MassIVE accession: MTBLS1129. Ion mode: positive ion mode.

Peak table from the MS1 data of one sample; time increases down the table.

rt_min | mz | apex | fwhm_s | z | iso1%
9.47 | 808.579 | 3.5e3 | 19 | - | -
9.50 | 316.933 | 7.4e3 | 2 | - | -
9.50 | 280.098 | 7.1e3 | 1 | - | -
9.50 | 141.000 | 5.7e3 | 2 | - | -
9.50 | 167.994 | 5.5e3 | 1 | - | -
9.50 | 100.112 | 3.7e3 | 4 | - | -
9.50 | 179.063 | 2.9e3 | 2 | - | -
9.51 | 444.329 | 4.0e3 | 72 | - | -
9.51 | 148.084 | 3.8e3 | 2 | - | -
9.52 | 217.104 | 8.9e3 | 29 | - | -
9.52 | 229.139 | 7.6e3 | 19 | - | -
9.52 | 664.460 | 2.6e3 | 23 | - | -
9.53 | 742.573 | 4.1e3 | 27 | - | -
9.53 | 166.107 | 6.3e3 | 3 | - | -
9.56 | 532.405 | 1.9e4 | 3 | 1 | 27
9.56 | 569.366 | 3.7e3 | 3 | 1 | 35
9.59 | 236.073 | 4.0e3 | 3 | - | -
9.61 | 806.563 | 3.5e3 | 23 | - | -
9.63 | 166.108 | 6.0e3 | 4 | - | -
9.66 | 166.104 | 6.5e3 | 81 | - | -
9.66 | 783.565 | 2.5e3 | 11 | - | -
9.68 | 152.118 | 2.6e3 | 27 | - | -
9.68 | 164.118 | 3.0e3 | 42 | - | -
9.70 | 217.104 | 9.5e3 | 5 | - | -
9.72 | 236.070 | 3.8e3 | 5 | - | -
9.72 | 218.151 | 2.6e3 | 3 | - | -
9.77 | 236.073 | 4.2e3 | 3 | 1 | 15
9.80 | 139.096 | 2.5e3 | 33 | - | -
9.82 | 236.070 | 4.3e3 | 3 | 1 | 16
9.82 | 230.141 | 2.5e3 | 21 | - | -
9.88 | 236.070 | 4.0e3 | 3 | - | -
9.89 | 236.073 | 4.2e3 | 5 | - | -
9.89 | 416.364 | 5.8e3 | 4 | 1 | 30
9.91 | 164.118 | 2.8e3 | 44 | - | -
9.96 | 361.236 | 3.7e3 | 4 | - | -
10.00 | 209.203 | 2.2e4 | 1 | - | -
10.00 | 280.099 | 9.0e3 | 1 | - | -
10.00 | 393.212 | 7.6e3 | 3 | - | -
10.00 | 316.934 | 6.6e3 | 3 | - | -
10.00 | 140.998 | 6.0e3 | 1 | - | -
10.00 | 133.064 | 3.7e3 | 5 | - | -
10.00 | 122.096 | 3.1e3 | 17 | - | -
10.01 | 832.580 | 3.1e3 | 38 | 1 | 49
10.01 | 229.139 | 8.9e3 | 50 | - | -
10.02 | 125.084 | 2.1e4 | 166 | - | -
10.03 | 123.091 | 1.2e4 | 144 | - | -
10.03 | 230.141 | 2.7e3 | 17 | - | -
10.03 | 406.263 | 3.3e3 | 81 | - | -
10.03 | 664.463 | 2.9e3 | 31 | - | -
10.04 | 806.563 | 3.0e3 | 9 | - | -
10.05 | 279.092 | 1.0e4 | 72 | - | -
10.05 | 149.081 | 5.2e3 | 116 | - | -
10.05 | 137.107 | 4.2e3 | 142 | - | -
10.06 | 532.384 | 7.5e3 | 42 | 1 | 32
10.08 | 703.571 | 2.6e3 | 15 | - | -
10.09 | 194.150 | 8.6e3 | 3 | - | -
10.10 | 538.342 | 3.0e3 | 59 | 1 | 26
10.11 | 111.091 | 9.7e3 | 113 | - | -
10.12 | 217.104 | 1.1e4 | 43 | - | -
10.12 | 124.201 | 2.9e3 | 61 | - | -
10.14 | 164.118 | 2.8e3 | 44 | - | -
10.14 | 248.055 | 4.1e3 | 77 | - | -
10.15 | 558.484 | 3.3e3 | 4 | 1 | 39
10.15 | 806.570 | 2.7e3 | 1 | - | -
10.16 | 518.492 | 2.6e3 | 4 | 1 | 48
10.21 | 136.021 | 4.9e3 | 171 | - | -
10.21 | 430.378 | 1.7e4 | 4 | 1 | 21
10.21 | 533.388 | 2.5e3 | 14 | - | -
10.22 | 664.460 | 2.9e3 | 7 | 1 | 38
10.23 | 138.102 | 6.9e3 | 171 | - | -
10.24 | 110.071 | 5.7e3 | 175 | - | -
10.24 | 226.952 | 4.6e3 | 27 | - | -
10.25 | 109.075 | 5.8e3 | 173 | - | -
10.26 | 850.548 | 2.9e3 | 11 | 1 | 50
10.38 | 218.151 | 2.8e3 | 22 | - | -
10.38 | 218.148 | 2.5e3 | 3 | - | -
10.41 | 236.070 | 5.8e3 | 27 | - | -
10.43 | 247.167 | 3.5e3 | 58 | - | -
10.45 | 236.073 | 5.5e3 | 7 | - | -
10.48 | 147.930 | 1.0e4 | 32 | - | -
10.48 | 220.023 | 6.2e3 | 88 | 1 | 15
10.49 | 312.154 | 2.9e3 | 4 | 1 | 20
10.49 | 282.195 | 2.5e3 | 1 | - | -
10.49 | 167.153 | 3.2e3 | 3 | - | -
10.50 | 370.354 | 1.2e4 | 5 | - | -
10.50 | 280.099 | 9.1e3 | 1 | - | -
10.50 | 393.208 | 5.7e3 | 1 | - | -
10.50 | 382.316 | 3.9e3 | 1 | - | -
10.50 | 225.199 | 2.9e3 | 2 | - | -
10.50 | 339.347 | 2.6e3 | 2 | - | -
10.52 | 230.138 | 2.6e3 | 4 | - | -
10.53 | 703.569 | 3.1e3 | 5 | - | -
10.53 | 824.552 | 2.6e3 | 4 | - | -
10.55 | 97.075 | 4.7e3 | 6 | - | -
10.56 | 614.548 | 2.5e3 | 6 | - | -
10.56 | 882.490 | 3.2e3 | 3 | - | -
10.57 | 437.191 | 7.9e3 | 5 | 1 | 27
10.57 | 588.531 | 2.5e3 | 4 | - | -
10.58 | 338.339 | 3.9e3 | 4 | - | -
10.58 | 361.234 | 1.7e4 | 2 | - | -
10.58 | 359.239 | 1.4e4 | 2 | - | -
10.58 | 236.070 | 1.2e4 | 4 | 1 | 11
10.58 | 217.104 | 1.1e4 | 6 | - | -
10.58 | 149.930 | 1.0e4 | 2 | - | -
10.58 | 185.114 | 7.3e3 | 3 | - | -
10.58 | 326.875 | 6.8e3 | 3 | - | -
10.58 | 254.138 | 6.0e3 | 2 | - | -
10.58 | 441.298 | 5.5e3 | 2 | - | -
10.58 | 150.102 | 5.2e3 | 181 | - | -
10.58 | 561.410 | 3.3e3 | 3 | - | -
10.58 | 337.104 | 3.2e3 | 3 | - | -
10.58 | 243.941 | 2.7e3 | 3 | - | -
10.59 | 106.059 | 2.2e4 | 1 | - | -
10.59 | 165.112 | 2.1e4 | 2 | - | -
10.59 | 121.966 | 1.2e4 | 2 | - | -
10.59 | 166.106 | 1.1e4 | 6 | - | -
10.59 | 713.442 | 1.0e4 | 3 | 1 | 34
10.59 | 148.086 | 9.3e3 | 3 | - | -
10.59 | 447.902 | 4.7e3 | 2 | - | -
10.59 | 425.214 | 4.1e3 | 2 | - | -
10.59 | 207.124 | 3.9e3 | 3 | - | -
10.59 | 204.124 | 3.9e3 | 2 | - | -
10.59 | 191.128 | 3.8e3 | 3 | - | -
10.59 | 100.111 | 3.6e3 | 6 | - | -
10.59 | 177.113 | 3.4e3 | 8 | - | -
10.59 | 62.930 | 3.1e3 | 2 | - | -
10.59 | 175.098 | 2.6e3 | 13 | - | -
10.59 | 498.900 | 1.5e4 | 1 | - | -
10.59 | 566.888 | 1.5e4 | 1 | - | -
10.59 | 702.861 | 1.4e4 | 1 | - | -
10.59 | 634.875 | 1.3e4 | 1 | - | -
10.59 | 770.848 | 1.0e4 | 1 | - | -
10.59 | 576.410 | 1.0e4 | 2 | - | -
10.59 | 620.436 | 8.5e3 | 2 | - | -
10.59 | 189.113 | 7.0e3 | 3 | - | -
10.59 | 838.833 | 6.6e3 | 1 | - | -
10.59 | 206.139 | 4.4e3 | 2 | - | -
10.59 | 162.102 | 3.7e3 | 194 | - | -
10.59 | 294.938 | 3.5e3 | 2 | - | -
10.59 | 190.106 | 3.4e3 | 16 | - | -
10.60 | 797.518 | 2.0e4 | 2 | - | -
10.60 | 816.584 | 1.8e4 | 2 | - | -
10.60 | 721.475 | 1.5e4 | 2 | - | -
10.60 | 393.209 | 1.4e4 | 1 | - | -
10.60 | 437.236 | 1.3e4 | 1 | - | -
10.60 | 828.548 | 1.1e4 | 2 | - | -
10.60 | 291.889 | 9.8e3 | 2 | - | -
10.60 | 309.087 | 8.5e3 | 1 | - | -
10.60 | 306.892 | 7.0e3 | 5 | - | -
10.60 | 494.809 | 2.0e4 | 2 | - | -
10.60 | 738.527 | 1.6e4 | 2 | - | -
10.60 | 385.902 | 1.5e4 | 1 | - | -
10.60 | 709.583 | 1.3e4 | 2 | - | -
10.60 | 830.566 | 1.3e4 | 2 | - | -
10.60 | 818.593 | 1.1e4 | 2 | - | -
10.60 | 858.591 | 1.1e4 | 2 | - | -
10.60 | 802.518 | 6.6e3 | 2 | 1 | 74
10.60 | 781.063 | 5.8e3 | 2 | - | -
10.61 | 793.068 | 2.2e4 | 1 | - | -
10.61 | 404.784 | 2.1e4 | 2 | - | -
10.61 | 689.559 | 2.0e4 | 2 | 1 | 49
10.61 | 477.756 | 1.9e4 | 2 | - | -
10.61 | 870.546 | 1.9e4 | 1 | - | -
10.61 | 391.268 | 1.8e4 | 3 | - | -
10.61 | 773.615 | 1.8e4 | 2 | - | -
10.61 | 720.557 | 1.7e4 | 2 | - | -
10.61 | 364.258 | 1.6e4 | 2 | - | -
10.61 | 339.219 | 1.5e4 | 2 | - | -
10.61 | 426.319 | 1.5e4 | 2 | - | -
10.61 | 702.535 | 1.5e4 | 2 | - | -
10.61 | 383.787 | 1.4e4 | 2 | 2 | 75
10.61 | 143.978 | 1.4e4 | 2 | - | -
10.61 | 837.609 | 1.4e4 | 3 | - | -
10.61 | 759.056 | 1.3e4 | 2 | - | -
10.61 | 257.939 | 1.3e4 | 2 | - | -
10.61 | 405.786 | 1.1e4 | 1 | - | -
10.61 | 784.867 | 1.1e4 | 2 | - | -
10.61 | 732.831 | 1.1e4 | 1 | - | -
10.61 | 450.733 | 1.1e4 | 2 | - | -
10.61 | 805.064 | 1.1e4 | 1 | 2 | 142
10.61 | 772.063 | 1.1e4 | 2 | - | -
10.61 | 784.065 | 1.1e4 | 1 | - | -
10.61 | 414.291 | 9.8e3 | 3 | - | -
10.61 | 216.950 | 9.7e3 | 2 | - | -
10.61 | 240.965 | 9.1e3 | 2 | - | -
10.61 | 360.849 | 9.1e3 | 2 | - | -
10.61 | 860.614 | 8.8e3 | 2 | 1 | 41
10.61 | 776.553 | 8.6e3 | 1 | - | -
10.61 | 473.735 | 8.4e3 | 2 | - | -
10.61 | 270.915 | 8.4e3 | 2 | - | -
10.61 | 868.531 | 8.3e3 | 3 | - | -
10.61 | 721.580 | 7.9e3 | 1 | - | -
10.61 | 583.509 | 7.4e3 | 2 | - | -
10.61 | 529.725 | 7.3e3 | 2 | - | -
10.61 | 736.586 | 7.2e3 | 2 | - | -
10.61 | 544.340 | 6.7e3 | 1 | - | -
10.61 | 360.221 | 6.7e3 | 2 | - | -
10.61 | 293.177 | 6.5e3 | 2 | - | -
10.61 | 334.201 | 6.4e3 | 2 | - | -
10.61 | 223.987 | 5.9e3 | 9 | - | -
10.61 | 788.044 | 5.5e3 | 2 | - | -
10.61 | 829.540 | 4.6e3 | 2 | - | -
10.61 | 437.786 | 4.0e3 | 2 | - | -
10.61 | 719.433 | 3.8e3 | 2 | - | -
10.61 | 838.629 | 1.8e4 | 2 | - | -
10.61 | 380.266 | 1.8e4 | 2 | 2 | 40
10.61 | 815.695 | 1.7e4 | 2 | 1 | 30
10.61 | 717.519 | 1.6e4 | 2 | - | -
10.61 | 403.761 | 1.5e4 | 3 | - | -
10.61 | 377.738 | 1.4e4 | 3 | - | -
10.61 | 242.913 | 1.4e4 | 5 | - | -
10.61 | 797.624 | 1.2e4 | 2 | - | -
10.61 | 820.483 | 1.1e4 | 1 | - | -
10.61 | 361.272 | 1.1e4 | 2 | - | -
10.61 | 378.754 | 1.1e4 | 3 | - | -
10.61 | 674.509 | 1.1e4 | 2 | - | -
10.61 | 422.229 | 1.1e4 | 2 | 2 | 79
10.61 | 520.340 | 1.1e4 | 2 | - | -
10.61 | 395.759 | 1.1e4 | 3 | - | -
10.61 | 490.812 | 1.0e4 | 1 | - | -
10.61 | 331.844 | 1.0e4 | 3 | - | -
10.61 | 369.740 | 1.0e4 | 2 | - | -
10.61 | 594.486 | 8.4e3 | 1 | - | -
10.61 | 373.264 | 8.0e3 | 2 | - | -
10.61 | 549.487 | 7.9e3 | 3 | - | -
10.61 | 264.268 | 6.9e3 | 2 | - | -
10.61 | 346.256 | 6.6e3 | 2 | - | -
10.61 | 806.082 | 6.2e3 | 2 | - | -
10.61 | 820.609 | 5.9e3 | 2 | - | -
10.61 | 786.066 | 5.9e3 | 1 | - | -
10.61 | 502.500 | 5.6e3 | 2 | - | -
10.61 | 625.513 | 5.3e3 | 3 | - | -
10.62 | 406.749 | 2.0e4 | 2 | 2 | 47
10.62 | 476.314 | 1.8e4 | 3 | 1 | 32
10.62 | 347.816 | 1.8e4 | 14 | - | -
10.62 | 248.900 | 1.7e4 | 12 | - | -
10.62 | 421.225 | 1.6e4 | 2 | - | -
10.62 | 472.732 | 1.6e4 | 2 | 2 | 54
10.62 | 420.762 | 1.4e4 | 2 | - | -
10.62 | 335.167 | 1.4e4 | 2 | - | -
10.62 | 394.749 | 1.4e4 | 3 | 2 | 51
10.62 | 299.886 | 1.1e4 | 3 | - | -
10.62 | 140.990 | 1.0e4 | 3 | - | -
10.62 | 370.245 | 1.0e4 | 3 | - | -
10.62 | 472.236 | 8.7e3 | 3 | - | -
10.62 | 485.737 | 8.2e3 | 2 | - | -
10.62 | 393.742 | 8.0e3 | 2 | - | -
10.62 | 370.745 | 7.7e3 | 3 | - | -
10.62 | 481.231 | 6.3e3 | 3 | - | -
10.62 | 599.503 | 4.3e3 | 4 | - | -
10.62 | 202.893 | 3.6e3 | 6 | - | -
10.62 | 653.550 | 3.5e3 | 2 | - | -
10.62 | 100.955 | 1.7e4 | 4 | - | -
10.62 | 408.787 | 7.1e3 | 3 | - | -
10.62 | 480.723 | 6.4e3 | 3 | - | -
10.62 | 265.900 | 6.3e3 | 9 | - | -
10.62 | 419.758 | 5.8e3 | 2 | - | -
10.62 | 467.713 | 3.6e3 | 2 | - | -
10.63 | 953.423 | 1.4e4 | 2 | - | -
10.63 | 167.984 | 8.4e3 | 4 | - | -
10.63 | 129.952 | 7.7e3 | 26 | - | -
10.63 | 135.991 | 6.5e3 | 3 | - | -
10.63 | 94.964 | 3.6e3 | 4 | - | -
10.63 | 284.924 | 3.1e3 | 2 | - | -
10.63 | 943.396 | 1.8e4 | 1 | - | -
10.63 | 124.956 | 1.7e4 | 4 | - | -
10.63 | 945.401 | 1.2e4 | 1 | - | -
10.63 | 969.410 | 7.9e3 | 2 | - | -
10.63 | 971.420 | 6.7e3 | 1 | - | -
10.63 | 108.961 | 6.6e3 | 5 | - | -
10.63 | 243.922 | 5.5e3 | 4 | - | -
10.63 | 213.888 | 5.1e3 | 3 | - | -
10.63 | 942.399 | 4.4e3 | 1 | - | -
10.63 | 466.217 | 4.4e3 | 3 | - | -
10.63 | 189.113 | 4.2e3 | 4 | - | -
10.63 | 305.902 | 3.7e3 | 2 | - | -
10.63 | 531.196 | 3.3e3 | 2 | - | -
10.63 | 266.935 | 3.3e3 | 4 | - | -
10.64 | 126.970 | 1.6e4 | 6 | - | -
10.64 | 225.911 | 1.4e4 | 3 | - | -
10.64 | 133.926 | 1.3e4 | 3 | - | -
10.64 | 91.504 | 9.7e3 | 6 | - | -
10.64 | 277.856 | 8.9e3 | 3 | - | -
10.64 | 163.097 | 8.4e3 | 6 | - | -
10.64 | 127.968 | 8.2e3 | 2 | - | -
10.64 | 254.915 | 7.5e3 | 3 | - | -
10.64 | 148.084 | 7.4e3 | 4 | - | -
10.64 | 238.943 | 5.8e3 | 3 | - | -
10.64 | 279.859 | 5.5e3 | 3 | - | -
10.64 | 951.416 | 5.0e3 | 2 | - | -
10.64 | 296.859 | 4.1e3 | 3 | - | -
10.64 | 197.914 | 4.0e3 | 3 | - | -
10.64 | 100.510 | 3.7e3 | 6 | - | -
10.64 | 72.937 | 3.7e3 | 19 | - | -
10.64 | 359.817 | 3.2e3 | 3 | - | -
10.64 | 111.017 | 2.8e3 | 3 | - | -
10.64 | 293.856 | 2.8e3 | 2 | - | -
10.64 | 125.082 | 1.1e4 | 7 | - | -
10.64 | 259.892 | 1.0e4 | 7 | - | -
10.64 | 186.954 | 7.5e3 | 7 | - | -
10.64 | 149.955 | 7.0e3 | 7 | - | -
10.64 | 149.081 | 6.0e3 | 6 | - | -
10.64 | 155.974 | 5.8e3 | 6 | - | -
10.64 | 294.861 | 4.6e3 | 4 | - | -
10.64 | 201.975 | 3.9e3 | 4 | - | -
10.64 | 88.509 | 3.1e3 | 9 | - | -
10.64 | 304.894 | 3.0e3 | 2 | - | -
10.64 | 295.867 | 2.9e3 | 4 | - | -
10.64 | 69.994 | 2.7e3 | 3 | - | -
10.65 | 68.993 | 1.4e4 | 6 | - | -
10.65 | 261.888 | 1.1e4 | 3 | - | -
10.65 | 165.112 | 8.5e3 | 5 | - | -
10.65 | 156.985 | 7.1e3 | 5 | - | -
10.65 | 136.462 | 5.9e3 | 6 | - | -
10.65 | 245.914 | 5.1e3 | 7 | - | -
10.65 | 117.958 | 4.3e3 | 7 | - | -
10.65 | 127.457 | 3.4e3 | 5 | - | -
10.65 | 227.945 | 3.2e3 | 6 | - | -
10.65 | 204.965 | 2.8e3 | 5 | - | -
10.65 | 190.106 | 2.8e3 | 5 | - | -
10.66 | 303.882 | 9.4e3 | 7 | - | -
10.66 | 99.512 | 7.7e3 | 6 | - | -
10.66 | 90.007 | 5.5e3 | 5 | - | -
10.66 | 195.991 | 4.5e3 | 8 | - | -
10.66 | 262.919 | 3.7e3 | 5 | - | -
10.66 | 252.971 | 3.2e3 | 3 | - | -
10.66 | 278.027 | 2.6e3 | 8 | - | -
10.66 | 148.088 | 5.5e3 | 3 | - | -
10.66 | 184.984 | 4.5e3 | 4 | - | -
10.66 | 280.887 | 4.3e3 | 5 | - | -
10.66 | 179.985 | 2.5e3 | 8 | - | -
10.67 | 276.895 | 1.8e4 | 23 | - | -
10.67 | 98.512 | 1.1e4 | 16 | - | -
10.67 | 61.007 | 7.9e3 | 8 | - | -
10.67 | 209.942 | 2.8e3 | 4 | - | -
10.67 | 247.891 | 2.1e4 | 7 | - | -
10.67 | 112.955 | 1.9e4 | 12 | - | -
10.67 | 275.888 | 1.7e4 | 9 | - | -
10.67 | 223.990 | 4.9e3 | 3 | - | -
10.67 | 73.531 | 3.6e3 | 9 | - | -
10.67 | 233.965 | 2.8e3 | 9 | - | -
10.68 | 118.064 | 1.2e4 | 11 | - | -
10.68 | 114.073 | 1.1e4 | 21 | - | -
10.68 | 82.014 | 5.8e3 | 13 | - | -
10.68 | 388.841 | 3.6e3 | 15 | - | -
10.68 | 189.959 | 3.5e3 | 3 | - | -
10.68 | 176.971 | 1.6e4 | 14 | - | -
10.68 | 392.815 | 1.4e4 | 8 | - | -
10.68 | 56.966 | 4.0e3 | 13 | - | -
10.68 | 217.994 | 2.6e3 | 4 | - | -
10.69 | 331.842 | 8.9e3 | 8 | - | -
10.69 | 325.869 | 3.7e3 | 12 | - | -
10.69 | 123.040 | 1.7e4 | 18 | - | -
10.69 | 185.113 | 2.9e3 | 3 | - | -
10.70 | 282.903 | 3.8e3 | 4 | - | -
10.70 | 348.827 | 2.6e3 | 7 | - | -
10.70 | 239.966 | 1.6e4 | 8 | - | -
10.70 | 154.003 | 4.3e3 | 15 | - | -
10.70 | 167.548 | 3.6e3 | 13 | - | -
10.70 | 298.878 | 2.9e3 | 23 | - | -
10.70 | 254.951 | 2.8e3 | 9 | - | -
10.71 | 297.875 | 7.6e3 | 13 | - | -
10.71 | 372.869 | 4.8e3 | 10 | - | -
10.71 | 433.807 | 3.1e3 | 8 | - | -
10.71 | 349.854 | 2.7e3 | 5 | - | -
10.71 | 315.878 | 3.2e3 | 11 | - | -
10.71 | 298.045 | 2.7e3 | 3 | - | -
10.72 | 208.942 | 2.1e4 | 14 | - | -
10.72 | 148.976 | 7.3e3 | 16 | - | -
10.72 | 257.975 | 5.9e3 | 12 | - | -
10.72 | 191.939 | 4.9e3 | 52 | - | -
10.72 | 89.939 | 3.3e3 | 3 | - | -
10.72 | 134.116 | 3.0e3 | 7 | - | -
10.72 | 293.898 | 2.8e3 | 11 | - | -
10.72 | 272.933 | 8.0e3 | 8 | - | -
10.72 | 237.907 | 6.9e3 | 10 | - | -
10.72 | 244.946 | 6.1e3 | 12 | - | -
10.72 | 211.953 | 3.3e3 | 21 | - | -
10.73 | 236.939 | 7.9e3 | 21 | - | -
10.73 | 241.995 | 3.2e3 | 7 | - | -
10.73 | 290.945 | 3.0e3 | 10 | - | -
10.73 | 168.023 | 2.8e3 | 12 | - | -
10.73 | 245.917 | 2.8e3 | 3 | - | -
10.74 | 256.951 | 4.0e3 | 2 | - | -
10.74 | 321.894 | 2.9e3 | 21 | - | -
10.75 | 338.902 | 3.1e3 | 17 | - | -
10.76 | 215.924 | 3.8e3 | 8 | - | -
10.79 | 279.910 | 2.8e3 | 4 | - | -
10.80 | 302.926 | 5.6e3 | 24 | - | -
10.80 | 259.892 | 9.0e3 | 3 | - | -
10.80 | 261.895 | 4.5e3 | 9 | - | -
10.80 | 90.007 | 3.2e3 | 3 | - | -
10.82 | 90.008 | 2.9e3 | 7 | - | -
10.83 | 199.976 | 3.6e3 | 16 | - | -
10.83 | 210.935 | 2.5e3 | 24 | - | -
10.84 | 407.825 | 2.9e3 | 8 | - | -
10.84 | 259.892 | 1.1e4 | 1 | - | -
10.84 | 363.793 | 3.0e3 | 3 | - | -
10.85 | 279.910 | 3.0e3 | 3 | - | -
10.85 | 126.956 | 6.9e3 | 29 | - | -
